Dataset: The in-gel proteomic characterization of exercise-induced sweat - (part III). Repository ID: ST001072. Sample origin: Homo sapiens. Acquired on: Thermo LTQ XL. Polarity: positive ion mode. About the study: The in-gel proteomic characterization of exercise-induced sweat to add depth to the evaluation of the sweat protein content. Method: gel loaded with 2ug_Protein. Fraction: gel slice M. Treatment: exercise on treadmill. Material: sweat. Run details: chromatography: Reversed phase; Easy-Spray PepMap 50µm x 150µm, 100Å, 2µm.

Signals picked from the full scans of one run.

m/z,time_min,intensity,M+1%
446.119,24.16,8.6e3,-
842.120,24.29,3.4e4,-
842.371,24.29,3.3e4,-
395.192,24.29,1.2e4,-
350.672,24.41,4.2e4,-
475.012,24.41,4.0e4,-
684.122,24.41,3.2e4,-
453.030,24.41,2.8e4,-
609.840,24.41,2.4e4,-
608.796,24.41,2.2e4,72
431.084,24.41,1.2e4,-
454.265,24.52,3.2e4,-
713.428,24.52,1.7e4,-
360.195,24.52,1.6e4,-
511.065,24.63,3.1e4,-
786.855,24.73,4.5e4,-
764.856,24.73,4.5e4,-
674.260,24.73,4.2e4,-
578.275,24.73,2.5e4,-
690.126,24.73,2.1e4,-
489.082,24.73,1.7e4,-
866.616,24.83,4.5e4,-
852.379,24.83,4.5e4,-
1130.533,24.83,4.1e4,-
484.203,24.83,3.9e4,-
757.382,24.83,3.9e4,-
907.434,24.83,3.7e4,-
518.295,24.83,3.7e4,-
868.722,24.83,3.7e4,-
928.422,24.83,3.6e4,-
693.698,24.83,3.4e4,-
376.149,24.83,3.4e4,-
801.864,24.83,3.2e4,-
1149.498,24.83,2.8e4,-
1157.494,24.83,2.8e4,-
842.621,24.83,2.8e4,-
509.234,24.83,2.4e4,-
801.613,24.83,2.2e4,-
1088.486,24.83,1.9e4,-
784.104,24.93,2.4e4,-
